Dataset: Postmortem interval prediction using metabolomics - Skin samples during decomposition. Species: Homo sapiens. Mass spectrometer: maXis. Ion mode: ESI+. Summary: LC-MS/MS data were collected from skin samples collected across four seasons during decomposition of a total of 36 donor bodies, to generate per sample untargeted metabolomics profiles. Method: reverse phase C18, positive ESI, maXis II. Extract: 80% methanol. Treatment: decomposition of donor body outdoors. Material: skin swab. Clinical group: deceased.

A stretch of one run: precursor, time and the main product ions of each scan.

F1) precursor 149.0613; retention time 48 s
<pre>
149.059 : 100
121.072 : 8
105.031 : 26
105.013 : 6
104.011 : 6
103.030 : 2
</pre>

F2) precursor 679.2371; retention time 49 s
<pre>
367.142 : 3
366.139 : 21
365.138 : 100
365.055 : 6
339.113 : 4
338.113 : 11
338.077 : 3
337.106 : 53
337.007 : 2
</pre>

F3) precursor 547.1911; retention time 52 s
<pre>
538.440 : 3
468.091 : 3
339.132 : 3
338.103 : 12
337.104 : 100
337.028 : 5
331.112 : 3
234.081 : 3
233.081 : 20
217.010 : 3
</pre>

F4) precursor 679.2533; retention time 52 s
<pre>
367.151 : 3
366.143 : 21
365.138 : 100
338.110 : 8
338.077 : 4
337.106 : 40
243.105 : 3
</pre>

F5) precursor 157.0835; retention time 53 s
<pre>
157.083 : 100
123.592 : 8
97.060 : 21
</pre>

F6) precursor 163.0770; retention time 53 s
<pre>
163.077 : 100
105.039 : 31
</pre>

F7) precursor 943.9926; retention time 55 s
<pre>
943.990 : 100
910.336 : 8
902.016 : 6
728.925 : 6
710.071 : 8
565.940 : 7
474.939 : 8
350.980 : 9
308.993 : 6
306.926 : 10
</pre>

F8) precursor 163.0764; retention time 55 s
<pre>
150.021 : 56
146.091 : 78
105.036 : 100
105.022 : 47
</pre>

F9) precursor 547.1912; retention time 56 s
<pre>
531.175 : 2
406.084 : 3
387.124 : 2
338.106 : 17
338.075 : 7
337.107 : 100
297.224 : 2
234.077 : 2
233.078 : 12
157.076 : 2
</pre>

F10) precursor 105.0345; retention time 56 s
<pre>
105.076 : 12
105.033 : 100
105.012 : 13
</pre>

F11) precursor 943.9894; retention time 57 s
<pre>
943.990 : 100
842.728 : 7
603.066 : 6
545.955 : 7
521.968 : 7
433.924 : 7
432.962 : 13
413.945 : 12
380.877 : 6
316.198 : 6
</pre>

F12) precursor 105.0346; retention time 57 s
<pre>
105.036 : 100
</pre>

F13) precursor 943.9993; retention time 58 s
<pre>
848.811 : 98
786.179 : 78
747.241 : 80
696.778 : 91
581.890 : 85
565.821 : 74
536.132 : 100
407.020 : 93
368.444 : 70
365.136 : 80
</pre>

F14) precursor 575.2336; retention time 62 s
<pre>
379.098 : 6
366.152 : 8
366.117 : 10
365.138 : 100
338.111 : 27
337.103 : 31
274.026 : 7
261.119 : 32
233.080 : 6
163.185 : 8
</pre>

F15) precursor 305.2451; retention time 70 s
<pre>
303.177 : 26
303.136 : 61
271.076 : 57
267.050 : 100
259.050 : 59
177.053 : 20
175.035 : 62
150.972 : 46
148.038 : 18
136.992 : 81
</pre>

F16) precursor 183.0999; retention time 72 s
<pre>
183.099 : 100
177.986 : 9
164.072 : 7
160.974 : 11
159.959 : 22
109.104 : 7
106.947 : 8
103.077 : 10
98.987 : 10
97.971 : 6
</pre>

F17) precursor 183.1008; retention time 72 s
<pre>
183.099 : 100
165.098 : 3
160.969 : 5
160.114 : 2
159.969 : 12
146.053 : 8
141.950 : 5
125.063 : 6
122.062 : 5
113.964 : 12
</pre>

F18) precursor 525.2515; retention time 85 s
<pre>
470.167 : 27
367.090 : 19
366.142 : 28
365.130 : 100
365.073 : 27
337.108 : 40
337.051 : 17
217.089 : 20
181.044 : 19
165.026 : 20
</pre>

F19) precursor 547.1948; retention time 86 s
<pre>
543.935 : 4
380.142 : 3
365.140 : 5
339.116 : 7
338.108 : 30
337.102 : 100
336.988 : 3
233.076 : 16
233.037 : 5
163.079 : 3
</pre>

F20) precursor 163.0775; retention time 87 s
<pre>
105.029 : 100
</pre>

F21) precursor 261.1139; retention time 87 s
<pre>
261.116 : 100
253.029 : 5
249.041 : 16
243.038 : 15
237.050 : 13
231.004 : 15
184.161 : 15
161.126 : 14
</pre>

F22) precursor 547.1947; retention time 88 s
<pre>
338.109 : 19
338.084 : 10
338.051 : 6
338.015 : 5
337.107 : 100
337.047 : 7
336.835 : 4
250.037 : 4
233.078 : 19
182.980 : 3
</pre>

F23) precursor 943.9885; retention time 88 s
<pre>
943.989 : 100
920.662 : 3
849.939 : 6
614.005 : 5
565.878 : 8
543.994 : 4
505.151 : 9
442.455 : 12
433.905 : 12
390.955 : 10
</pre>

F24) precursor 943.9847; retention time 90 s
<pre>
943.988 : 100
941.023 : 4
790.990 : 6
733.018 : 4
635.937 : 7
565.036 : 5
454.902 : 9
453.934 : 7
406.930 : 5
249.042 : 11
</pre>

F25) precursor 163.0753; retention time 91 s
<pre>
163.072 : 100
123.045 : 11
106.038 : 9
105.037 : 26
91.039 : 11
</pre>

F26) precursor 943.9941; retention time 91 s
<pre>
943.981 : 100
940.971 : 5
902.040 : 6
602.084 : 4
583.292 : 5
565.956 : 5
504.962 : 3
480.468 : 7
451.153 : 4
300.839 : 3
</pre>

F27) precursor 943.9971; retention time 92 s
<pre>
902.986 : 100
755.901 : 40
660.101 : 53
627.000 : 58
622.992 : 38
552.850 : 40
489.007 : 44
400.793 : 60
337.106 : 68
323.058 : 39
</pre>

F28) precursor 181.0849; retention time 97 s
<pre>
181.086 : 100
93.077 : 8
</pre>

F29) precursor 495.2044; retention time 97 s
<pre>
365.138 : 6
339.113 : 13
338.108 : 23
337.982 : 6
337.109 : 100
336.113 : 7
305.183 : 8
267.056 : 5
180.088 : 7
105.037 : 7
</pre>

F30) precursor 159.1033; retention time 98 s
<pre>
142.095 : 28
141.095 : 100
141.071 : 46
141.055 : 25
99.075 : 15
97.025 : 23
</pre>

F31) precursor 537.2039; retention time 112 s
<pre>
439.291 : 3
365.135 : 6
338.128 : 5
338.096 : 12
337.106 : 100
337.043 : 7
226.096 : 3
225.110 : 11
225.074 : 4
223.075 : 4
</pre>

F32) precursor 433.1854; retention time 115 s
<pre>
283.066 : 12
267.093 : 12
249.059 : 14
234.085 : 45
233.077 : 100
225.114 : 51
224.101 : 14
223.098 : 17
223.069 : 14
149.061 : 12
</pre>

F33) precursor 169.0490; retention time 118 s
<pre>
169.052 : 100
141.054 : 23
131.960 : 21
124.029 : 23
123.058 : 14
111.042 : 14
109.029 : 11
93.054 : 17
</pre>

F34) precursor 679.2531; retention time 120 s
<pre>
367.141 : 2
366.137 : 18
365.136 : 100
339.114 : 3
338.114 : 12
337.105 : 45
</pre>

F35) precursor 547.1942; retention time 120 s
<pre>
469.118 : 2
339.103 : 2
338.113 : 14
337.105 : 100
337.007 : 2
233.081 : 11
168.990 : 2
</pre>

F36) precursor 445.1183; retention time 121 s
<pre>
386.045 : 25
370.162 : 21
272.086 : 21
261.107 : 26
261.087 : 23
233.078 : 100
193.051 : 20
187.116 : 21
177.029 : 23
149.077 : 29
</pre>

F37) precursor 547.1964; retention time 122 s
<pre>
369.930 : 2
339.138 : 3
338.109 : 13
338.094 : 11
337.104 : 100
337.011 : 4
303.090 : 2
247.940 : 2
233.078 : 22
105.038 : 2
</pre>

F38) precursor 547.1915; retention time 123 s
<pre>
339.095 : 3
338.111 : 18
338.060 : 5
337.107 : 100
299.136 : 2
233.073 : 13
</pre>

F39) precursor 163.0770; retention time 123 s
<pre>
163.078 : 100
105.028 : 27
95.092 : 12
</pre>

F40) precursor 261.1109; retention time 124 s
<pre>
242.041 : 100
241.023 : 74
232.083 : 55
225.126 : 52
215.063 : 74
214.137 : 85
209.083 : 67
199.108 : 55
186.116 : 62
116.073 : 71
</pre>

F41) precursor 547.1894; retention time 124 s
<pre>
339.113 : 2
338.105 : 15
338.057 : 3
337.105 : 100
233.079 : 18
</pre>

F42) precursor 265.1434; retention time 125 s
<pre>
265.140 : 100
247.122 : 21
189.132 : 20
187.118 : 18
185.078 : 15
175.083 : 22
171.118 : 18
161.060 : 17
95.051 : 17
91.043 : 16
</pre>

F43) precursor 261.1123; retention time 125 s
<pre>
261.109 : 100
240.088 : 8
200.020 : 7
190.987 : 7
173.141 : 8
173.026 : 9
169.053 : 9
146.047 : 22
119.048 : 9
98.977 : 7
</pre>

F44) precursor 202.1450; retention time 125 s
<pre>
185.059 : 53
184.174 : 60
183.105 : 72
180.006 : 60
161.095 : 65
156.138 : 100
142.124 : 74
141.131 : 47
139.076 : 87
88.037 : 94
</pre>

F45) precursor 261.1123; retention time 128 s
<pre>
261.111 : 100
242.140 : 8
229.093 : 8
217.064 : 9
214.124 : 6
146.042 : 25
142.118 : 7
118.049 : 23
109.073 : 10
96.058 : 10
</pre>

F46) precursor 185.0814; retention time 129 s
<pre>
185.084 : 100
167.148 : 9
154.061 : 13
153.056 : 23
125.051 : 16
91.057 : 8
84.964 : 14
</pre>

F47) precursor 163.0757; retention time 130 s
<pre>
163.078 : 100
129.095 : 4
105.066 : 9
105.031 : 15
91.056 : 12
</pre>

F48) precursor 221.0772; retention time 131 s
<pre>
221.074 : 100
217.071 : 19
214.048 : 26
205.160 : 10
205.130 : 25
202.132 : 15
137.061 : 26
105.031 : 25
81.072 : 18
</pre>

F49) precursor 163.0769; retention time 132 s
<pre>
117.027 : 100
105.035 : 73
</pre>

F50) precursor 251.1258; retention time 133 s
<pre>
251.124 : 100
237.005 : 3
235.187 : 3
217.070 : 1
139.103 : 4
95.059 : 1
</pre>

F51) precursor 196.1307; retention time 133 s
<pre>
196.132 : 100
191.989 : 12
182.067 : 13
180.098 : 12
179.103 : 11
179.071 : 28
137.053 : 13
135.064 : 14
125.069 : 14
125.042 : 17
</pre>

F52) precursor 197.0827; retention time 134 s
<pre>
197.084 : 100
181.082 : 11
179.106 : 7
179.076 : 15
174.975 : 6
162.997 : 10
151.037 : 19
150.089 : 7
125.060 : 12
105.027 : 9
</pre>

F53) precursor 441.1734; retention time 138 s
<pre>
441.172 : 100
425.210 : 4
343.111 : 5
337.101 : 5
265.146 : 4
241.148 : 7
241.127 : 4
234.083 : 7
233.081 : 13
163.047 : 4
</pre>

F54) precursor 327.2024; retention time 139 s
<pre>
327.206 : 100
325.160 : 33
310.168 : 34
302.116 : 26
253.078 : 25
202.145 : 29
177.113 : 63
153.071 : 32
133.087 : 92
133.068 : 25
</pre>

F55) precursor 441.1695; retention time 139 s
<pre>
441.173 : 100
439.190 : 18
399.054 : 13
263.000 : 15
252.105 : 15
242.995 : 14
233.082 : 89
233.024 : 22
196.065 : 19
158.035 : 16
</pre>

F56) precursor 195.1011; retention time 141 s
<pre>
177.053 : 70
166.102 : 76
163.046 : 68
149.057 : 37
146.062 : 100
105.032 : 67
</pre>

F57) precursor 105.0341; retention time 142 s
<pre>
105.068 : 25
105.035 : 100
104.981 : 18
</pre>

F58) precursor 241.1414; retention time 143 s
<pre>
241.143 : 100
207.140 : 13
181.084 : 7
164.072 : 8
159.077 : 9
143.100 : 8
135.122 : 8
107.086 : 8
99.073 : 8
95.070 : 14
</pre>

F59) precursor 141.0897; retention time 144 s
<pre>
141.093 : 100
131.981 : 12
123.075 : 12
117.147 : 5
95.086 : 32
</pre>

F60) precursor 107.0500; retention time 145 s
<pre>
107.049 : 100
</pre>

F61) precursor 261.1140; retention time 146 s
<pre>
245.194 : 48
245.127 : 46
243.128 : 100
232.064 : 49
231.034 : 47
214.139 : 52
174.126 : 58
128.128 : 48
113.063 : 46
84.043 : 59
</pre>

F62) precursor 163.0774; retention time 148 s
<pre>
137.099 : 44
109.028 : 28
105.032 : 100
</pre>

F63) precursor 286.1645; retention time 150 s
<pre>
286.162 : 56
213.035 : 10
209.151 : 8
207.102 : 10
193.140 : 13
173.063 : 13
172.060 : 100
131.085 : 9
124.119 : 9
115.083 : 9
</pre>

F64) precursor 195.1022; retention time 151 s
<pre>
195.099 : 100
184.985 : 10
179.111 : 30
177.084 : 28
177.044 : 31
154.971 : 17
148.079 : 14
120.079 : 28
82.027 : 31
81.068 : 17
</pre>

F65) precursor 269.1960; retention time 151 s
<pre>
269.195 : 100
267.152 : 19
229.213 : 12
224.129 : 8
187.096 : 7
175.067 : 8
125.094 : 7
113.092 : 8
112.086 : 10
112.060 : 9
</pre>

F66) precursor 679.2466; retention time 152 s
<pre>
367.146 : 5
366.141 : 15
365.135 : 100
365.026 : 5
338.112 : 9
337.103 : 50
337.039 : 3
337.009 : 2
</pre>

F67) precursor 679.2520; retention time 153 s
<pre>
367.149 : 2
366.144 : 17
365.136 : 100
338.108 : 12
338.046 : 2
337.105 : 51
</pre>

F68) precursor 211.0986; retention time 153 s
<pre>
193.127 : 9
185.052 : 9
153.096 : 6
150.062 : 18
149.060 : 100
125.091 : 9
123.073 : 10
105.036 : 19
105.019 : 4
99.049 : 4
</pre>

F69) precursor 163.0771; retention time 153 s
<pre>
163.075 : 100
105.035 : 42
</pre>

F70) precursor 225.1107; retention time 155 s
<pre>
225.112 : 100
215.062 : 12
207.133 : 21
207.111 : 8
207.080 : 8
195.020 : 8
191.175 : 10
189.133 : 11
173.097 : 8
172.954 : 12
</pre>

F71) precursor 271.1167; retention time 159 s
<pre>
247.031 : 100
244.075 : 25
235.175 : 23
215.025 : 39
213.159 : 27
212.171 : 37
176.111 : 21
175.099 : 25
113.034 : 23
97.101 : 29
</pre>

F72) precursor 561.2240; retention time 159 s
<pre>
527.156 : 7
389.132 : 8
388.135 : 20
387.130 : 100
337.107 : 40
249.064 : 37
247.081 : 8
231.053 : 28
213.043 : 18
195.040 : 11
</pre>

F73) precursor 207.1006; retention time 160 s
<pre>
207.103 : 100
190.088 : 40
190.066 : 20
188.133 : 14
171.100 : 16
167.113 : 20
144.111 : 15
142.964 : 18
137.062 : 18
105.035 : 28
</pre>

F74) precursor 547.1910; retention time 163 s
<pre>
526.991 : 3
513.191 : 3
388.161 : 3
338.112 : 13
337.103 : 100
277.096 : 3
265.142 : 3
249.107 : 3
234.081 : 3
233.080 : 14
</pre>

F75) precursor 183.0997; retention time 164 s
<pre>
183.099 : 100
177.977 : 19
165.095 : 9
160.974 : 8
159.953 : 6
137.018 : 8
125.099 : 12
125.091 : 10
</pre>

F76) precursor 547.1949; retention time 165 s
<pre>
545.188 : 3
545.090 : 3
339.116 : 8
338.111 : 12
337.155 : 3
337.104 : 100
319.157 : 3
233.077 : 13
212.077 : 2
89.060 : 2
</pre>

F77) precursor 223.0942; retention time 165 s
<pre>
223.096 : 100
215.023 : 14
207.138 : 15
207.118 : 12
204.098 : 10
149.081 : 15
141.096 : 19
139.048 : 16
111.087 : 23
85.063 : 15
</pre>

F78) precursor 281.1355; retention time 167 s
<pre>
279.225 : 100
265.264 : 78
247.172 : 96
245.142 : 98
185.146 : 73
165.089 : 62
112.089 : 88
111.102 : 64
109.102 : 84
105.035 : 89
</pre>

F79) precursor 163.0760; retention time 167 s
<pre>
163.072 : 100
121.101 : 12
105.035 : 44
93.072 : 13
91.010 : 4
</pre>

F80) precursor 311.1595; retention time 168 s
<pre>
309.176 : 77
295.136 : 100
295.109 : 39
293.153 : 69
277.123 : 74
251.145 : 44
249.097 : 77
237.098 : 53
236.137 : 46
211.053 : 47
</pre>

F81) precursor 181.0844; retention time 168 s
<pre>
181.084 : 100
163.110 : 4
153.089 : 20
140.956 : 10
110.977 : 15
105.035 : 12
</pre>

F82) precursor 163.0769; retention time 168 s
<pre>
163.077 : 100
148.066 : 9
145.087 : 10
107.088 : 11
105.036 : 46
</pre>

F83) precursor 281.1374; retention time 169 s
<pre>
281.136 : 100
279.120 : 33
265.128 : 51
247.130 : 32
225.107 : 25
137.023 : 23
129.049 : 21
125.137 : 23
123.040 : 36
112.086 : 44
</pre>

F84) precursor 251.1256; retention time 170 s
<pre>
251.124 : 100
233.111 : 5
219.100 : 6
193.094 : 4
191.071 : 6
190.095 : 4
179.109 : 4
177.052 : 4
159.085 : 4
105.022 : 4
</pre>

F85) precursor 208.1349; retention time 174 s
<pre>
191.129 : 36
189.077 : 28
181.090 : 38
176.144 : 41
173.139 : 55
163.008 : 30
161.069 : 26
138.096 : 100
111.049 : 55
105.029 : 73
</pre>

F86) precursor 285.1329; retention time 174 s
<pre>
285.135 : 100
283.228 : 14
283.171 : 12
283.154 : 11
259.103 : 10
248.096 : 13
240.163 : 12
227.199 : 11
211.088 : 15
196.928 : 13
</pre>

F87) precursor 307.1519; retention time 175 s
<pre>
307.153 : 100
305.126 : 21
291.147 : 17
253.007 : 14
222.157 : 13
219.037 : 14
197.058 : 14
125.081 : 18
103.041 : 15
97.069 : 13
</pre>

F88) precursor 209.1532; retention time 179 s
<pre>
191.130 : 31
190.128 : 49
173.139 : 27
151.114 : 72
149.059 : 100
123.079 : 85
120.087 : 34
120.072 : 32
99.027 : 50
93.063 : 27
</pre>

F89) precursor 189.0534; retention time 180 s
<pre>
189.055 : 100
176.997 : 6
170.103 : 16
170.091 : 14
162.067 : 21
120.076 : 14
105.025 : 15
</pre>

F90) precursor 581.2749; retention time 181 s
<pre>
579.244 : 12
578.215 : 25
338.109 : 11
337.114 : 20
337.091 : 18
317.079 : 8
268.157 : 22
267.157 : 100
267.065 : 7
265.140 : 6
</pre>

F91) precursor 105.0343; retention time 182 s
<pre>
105.061 : 18
105.034 : 100
105.009 : 12
104.069 : 17
</pre>

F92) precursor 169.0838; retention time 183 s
<pre>
151.104 : 73
151.077 : 14
144.988 : 68
109.103 : 100
98.031 : 86
</pre>

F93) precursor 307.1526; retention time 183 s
<pre>
307.151 : 100
305.221 : 5
305.146 : 4
291.168 : 5
259.097 : 5
255.148 : 4
249.157 : 3
181.065 : 4
170.107 : 3
127.041 : 4
</pre>

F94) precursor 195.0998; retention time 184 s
<pre>
195.098 : 100
176.084 : 14
168.102 : 14
150.097 : 34
137.097 : 20
119.090 : 16
91.053 : 21
</pre>

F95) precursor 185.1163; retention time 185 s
<pre>
171.098 : 87
169.034 : 73
166.051 : 51
141.114 : 88
96.058 : 100
</pre>

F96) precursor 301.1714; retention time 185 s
<pre>
267.163 : 22
263.084 : 83
245.056 : 21
227.053 : 39
191.154 : 21
190.115 : 23
189.113 : 100
147.074 : 26
125.092 : 21
107.089 : 30
</pre>

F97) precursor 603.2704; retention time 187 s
<pre>
416.170 : 24
415.166 : 100
365.137 : 54
337.107 : 16
291.122 : 16
263.077 : 36
255.091 : 27
245.061 : 13
227.059 : 25
181.050 : 17
</pre>

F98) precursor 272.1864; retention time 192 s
<pre>
272.187 : 100
254.213 : 49
254.179 : 18
224.167 : 24
184.138 : 12
172.120 : 24
165.032 : 12
161.990 : 11
151.104 : 10
149.102 : 12
</pre>

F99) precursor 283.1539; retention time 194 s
<pre>
281.180 : 66
265.258 : 100
265.069 : 51
223.137 : 85
209.195 : 48
194.070 : 60
185.135 : 55
160.039 : 60
127.077 : 51
105.033 : 60
</pre>

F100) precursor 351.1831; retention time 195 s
<pre>
349.208 : 63
349.155 : 100
317.182 : 87
267.110 : 71
267.065 : 70
251.153 : 63
235.042 : 66
171.048 : 70
160.994 : 70
111.119 : 78
</pre>

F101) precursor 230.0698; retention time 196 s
<pre>
230.071 : 100
215.024 : 52
212.099 : 19
207.055 : 14
197.011 : 39
160.992 : 29
150.062 : 31
149.060 : 29
105.034 : 94
105.012 : 14
</pre>

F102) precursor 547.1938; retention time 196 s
<pre>
339.107 : 4
338.108 : 20
337.104 : 100
233.079 : 15
181.054 : 3
</pre>

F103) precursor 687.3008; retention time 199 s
<pre>
353.101 : 10
315.160 : 55
298.151 : 21
297.150 : 100
279.134 : 55
237.098 : 17
223.078 : 12
212.099 : 15
211.098 : 71
149.060 : 21
</pre>

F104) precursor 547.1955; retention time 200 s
<pre>
339.113 : 2
338.111 : 20
337.105 : 100
233.077 : 11
</pre>

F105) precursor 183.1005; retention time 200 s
<pre>
183.099 : 100
167.104 : 10
165.093 : 11
161.092 : 16
142.995 : 11
123.084 : 12
121.098 : 15
112.087 : 8
109.100 : 11
97.970 : 12
</pre>

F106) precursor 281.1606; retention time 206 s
<pre>
281.156 : 100
267.058 : 18
265.247 : 17
265.142 : 24
263.153 : 20
225.088 : 24
212.079 : 19
211.078 : 52
197.049 : 33
112.073 : 19
</pre>

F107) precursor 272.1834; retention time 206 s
<pre>
255.127 : 26
237.155 : 25
236.261 : 20
209.074 : 38
184.096 : 20
154.123 : 20
149.061 : 100
149.038 : 31
125.053 : 24
105.032 : 24
</pre>

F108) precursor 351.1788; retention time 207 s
<pre>
349.220 : 100
349.133 : 61
332.228 : 42
323.066 : 42
293.118 : 52
247.084 : 44
235.103 : 38
183.092 : 49
113.097 : 39
105.029 : 42
</pre>

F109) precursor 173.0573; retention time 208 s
<pre>
173.054 : 100
152.989 : 12
127.108 : 4
109.104 : 8
95.093 : 11
</pre>

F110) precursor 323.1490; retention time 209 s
<pre>
323.148 : 100
321.171 : 17
307.185 : 19
305.174 : 13
283.262 : 14
261.026 : 13
199.077 : 16
167.113 : 14
149.057 : 17
129.092 : 13
</pre>

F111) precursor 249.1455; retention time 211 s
<pre>
249.145 : 100
247.020 : 5
231.091 : 4
220.966 : 5
213.108 : 5
209.063 : 5
185.134 : 5
168.032 : 6
148.075 : 6
119.089 : 5
</pre>

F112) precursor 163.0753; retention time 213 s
<pre>
163.078 : 100
145.057 : 7
107.070 : 4
105.029 : 17
94.069 : 7
</pre>

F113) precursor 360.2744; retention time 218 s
<pre>
360.274 : 100
342.262 : 4
327.215 : 3
246.171 : 8
198.149 : 3
194.144 : 3
175.153 : 5
174.151 : 31
163.078 : 21
105.030 : 3
</pre>

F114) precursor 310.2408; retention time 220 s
<pre>
310.237 : 100
308.188 : 24
295.162 : 21
292.229 : 65
292.187 : 19
291.144 : 19
273.180 : 28
236.164 : 19
193.139 : 18
137.092 : 28
</pre>

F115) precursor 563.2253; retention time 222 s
<pre>
367.182 : 5
365.131 : 8
339.099 : 6
338.108 : 18
337.103 : 100
335.183 : 4
251.117 : 4
250.150 : 3
249.114 : 18
233.078 : 5
</pre>

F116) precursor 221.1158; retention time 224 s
<pre>
221.119 : 100
201.080 : 6
181.064 : 5
175.133 : 7
164.107 : 11
155.105 : 5
137.099 : 6
111.079 : 8
105.027 : 9
85.027 : 12
</pre>

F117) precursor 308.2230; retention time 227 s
<pre>
308.227 : 100
291.196 : 22
274.190 : 18
263.202 : 17
195.096 : 15
183.123 : 16
163.029 : 14
151.077 : 15
105.033 : 15
98.094 : 16
</pre>

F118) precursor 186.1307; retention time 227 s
<pre>
186.133 : 66
183.962 : 17
181.045 : 20
169.118 : 25
163.110 : 100
163.069 : 19
139.121 : 19
123.106 : 17
121.094 : 20
105.028 : 25
</pre>
